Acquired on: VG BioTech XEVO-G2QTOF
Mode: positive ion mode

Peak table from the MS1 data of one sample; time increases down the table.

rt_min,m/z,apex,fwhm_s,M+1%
0.08,187.959,1.6e2,3,-
0.08,241.884,1.5e2,3,-
0.08,169.972,1.2e2,4,-
0.10,154.969,1.6e2,2,-
0.12,139.964,3.7e2,17,-
0.12,171.994,2.6e2,3,-
0.12,258.886,2.4e2,3,-
0.12,182.962,1.8e2,3,-
0.12,172.978,1.3e2,6,-
0.12,112.958,1.5e2,3,-
0.12,187.958,1.4e2,6,-
0.12,89.942,1.3e2,1,-
0.13,164.944,1.6e2,3,-
0.14,107.954,2.3e2,4,-
0.14,148.975,1.4e2,2,-
0.19,182.961,3.0e2,3,-
0.19,111.018,1.5e2,3,-
0.19,146.935,1.3e2,7,-
0.19,188.956,1.2e2,4,-
0.19,142.962,3.9e2,9,-
0.20,107.950,3.6e2,5,-
0.20,136.949,1.2e2,2,-
0.21,96.961,3.1e2,1,-
0.21,146.938,2.1e2,2,-
0.22,145.927,3.2e2,5,-
0.22,169.978,1.7e2,5,-
0.22,187.967,1.5e2,2,-
0.22,164.944,1.7e2,2,-
0.22,223.060,1.4e2,2,-
0.22,159.954,1.2e2,3,-
0.23,184.985,2.1e2,2,-
0.23,114.972,1.6e2,6,-
0.23,199.990,1.2e2,8,-
0.23,149.932,1.5e2,3,-
0.23,187.962,1.3e2,2,-
0.24,130.007,1.4e2,2,-
0.25,130.009,1.4e2,7,-
0.25,169.974,1.5e2,2,-
0.26,161.970,1.2e2,7,-
0.26,262.860,1.1e2,3,-
0.27,149.928,1.6e2,6,-
0.28,158.001,2.5e2,6,-
0.28,145.955,1.8e2,5,-
0.28,156.973,1.2e2,1,-
0.29,182.966,1.6e2,5,-
0.29,153.127,1.4e2,2,-
0.30,149.935,1.5e2,4,-
0.30,161.967,1.3e2,4,-
0.30,112.955,2.1e2,3,-
0.30,156.967,1.8e2,3,-
0.30,130.007,1.5e2,3,-
0.33,147.931,1.6e2,4,-
0.33,163.961,1.1e2,4,-
0.35,184.991,1.9e2,5,-
0.35,154.965,1.6e2,7,-
0.35,176.974,1.3e2,4,-
0.36,97.969,2.7e2,7,-
0.36,97.965,2.3e2,5,-
0.36,258.886,1.7e2,9,-
0.37,145.934,1.6e2,5,-
0.37,187.958,1.6e2,4,-
0.38,156.968,2.1e2,2,16
0.38,118.947,2.1e2,3,-
0.38,89.939,1.4e2,7,-
0.39,96.958,2.3e2,4,-
0.39,161.970,1.8e2,8,-
0.40,303.885,1.4e2,2,-
0.40,130.006,1.1e2,2,-
0.40,158.000,2.5e2,4,-
0.41,147.929,1.3e2,5,-
0.42,136.950,2.1e2,5,-
0.42,145.952,1.9e2,5,-
0.42,186.978,1.3e2,3,-
0.42,154.965,1.2e2,2,-
0.42,114.970,1.1e2,6,-
0.44,139.967,1.4e2,6,-
0.44,131.930,1.4e2,2,-
0.44,142.963,2.1e2,14,-
0.44,106.991,1.2e2,5,-
0.46,139.960,2.7e2,4,-
0.46,213.917,1.2e2,4,-
0.46,161.965,1.1e2,5,-
0.46,111.020,1.1e2,3,-
0.48,130.008,2.4e2,3,-
0.48,182.960,1.9e2,8,-
0.50,143.962,3.0e2,4,-
0.50,89.942,1.1e2,1,-
0.50,154.968,1.9e2,6,-
0.51,171.995,2.2e2,3,-
0.51,186.985,2.0e2,3,-
0.51,112.956,1.2e2,3,-
0.51,147.933,1.1e2,2,-
0.51,184.985,2.9e2,18,-
0.51,131.967,1.2e2,5,-
0.52,97.967,2.8e2,5,-
0.52,128.971,1.6e2,2,-
0.52,158.004,3.1e2,10,-
0.52,89.507,1.4e2,3,-
0.53,195.915,1.3e2,2,-
0.53,142.959,2.7e2,4,-
0.53,140.998,1.4e2,3,-
0.53,114.973,1.3e2,3,-
0.54,131.931,1.1e2,2,-
0.55,145.956,2.3e2,4,-
0.55,149.932,1.3e2,11,-
0.55,102.015,1.1e2,2,-
0.56,114.968,1.1e2,3,-
0.57,169.980,2.1e2,3,-
0.57,156.968,1.9e2,9,-
0.57,146.936,1.4e2,5,-
0.57,133.950,1.4e2,2,-
0.58,145.933,3.4e2,3,-
0.58,142.968,1.5e2,3,-
0.59,184.988,2.8e2,5,-
0.59,187.966,1.2e2,2,-
0.60,159.963,3.8e2,4,-
0.60,96.963,2.8e2,9,-
0.60,182.963,2.1e2,5,-
0.60,171.991,2.0e2,3,-
0.60,147.931,1.8e2,4,-
0.60,297.076,1.3e2,3,-
0.63,258.886,1.7e2,4,-
0.63,186.980,1.6e2,3,-
0.63,100.931,1.2e2,6,-
0.64,139.962,2.6e2,7,-
0.64,145.924,1.2e2,4,-
0.65,130.005,2.0e2,2,-
0.65,97.969,3.7e2,10,-
0.65,169.976,1.5e2,8,-
0.66,96.960,2.7e2,4,-
0.66,130.009,1.2e2,4,-
0.67,154.966,1.3e2,5,-
0.67,183.990,1.1e2,2,-
0.67,182.989,3.2e2,3,-
0.67,171.993,1.9e2,3,-
0.67,145.951,1.2e2,3,-
0.67,236.940,1.2e2,2,-
0.68,143.962,1.3e2,6,-
0.69,149.929,1.4e2,6,-
0.69,161.970,1.2e2,2,-
0.73,123.043,1.2e2,5,-
0.74,100.024,2.4e2,6,-
0.90,181.072,2.2e2,5,-
0.90,81.033,1.6e2,11,-
0.93,166.087,3.4e2,6,-
0.93,476.160,3.4e2,8,-
0.93,113.001,3.1e2,4,-
0.93,158.962,2.2e2,5,-
0.93,128.948,1.6e2,5,-
0.95,69.031,4.0e2,8,-
0.95,175.023,3.7e2,8,-
0.95,150.076,3.5e2,4,-
0.95,101.021,3.1e2,11,-
0.95,95.013,2.9e2,3,-
0.95,333.081,2.9e2,7,-
0.95,168.066,2.2e2,5,-
0.95,486.030,1.6e2,7,-
0.95,146.057,1.4e2,5,-
0.97,307.080,3.7e2,7,-
0.97,233.983,3.4e2,11,-
0.97,207.049,3.2e2,7,-
0.97,591.975,2.8e2,10,-
0.97,384.076,1.8e2,6,-
0.97,128.105,1.3e2,6,-
0.97,890.042,1.2e2,6,-
0.99,368.003,3.9e2,6,-
0.99,349.995,2.9e2,8,-
0.99,219.969,2.0e2,6,-
0.99,230.992,1.9e2,6,-
0.99,181.049,1.3e2,6,-
0.99,158.016,1.2e2,10,-
1.00,133.050,2.9e2,6,-
1.00,203.054,2.9e2,9,-
1.00,101.024,2.3e2,14,-
1.00,333.956,1.9e2,12,-
1.04,265.019,1.8e2,5,-
1.05,89.023,3.4e2,11,-
1.05,172.979,2.9e2,7,-
1.05,168.988,1.9e2,10,-
1.05,224.943,1.9e2,8,-
1.05,143.956,1.4e2,4,-
1.06,428.850,2.2e2,3,-
1.06,206.957,1.5e2,5,-
1.06,140.993,1.4e2,6,-
1.06,304.144,1.2e2,3,-
1.07,216.968,2.9e2,7,-
1.07,144.981,2.4e2,8,-
1.07,126.972,1.8e2,10,-
1.07,358.936,1.6e2,12,-
1.07,71.012,1.3e2,12,-
1.08,241.926,3.7e2,4,-
1.08,619.974,3.0e2,3,-
1.08,394.991,1.7e2,3,-
1.08,140.996,1.6e2,7,-
1.09,230.988,3.3e2,6,-
1.09,233.946,2.4e2,10,-
1.09,133.047,1.5e2,6,-
1.09,334.968,1.5e2,11,-
1.09,458.969,1.5e2,3,-
1.09,147.031,1.4e2,4,-
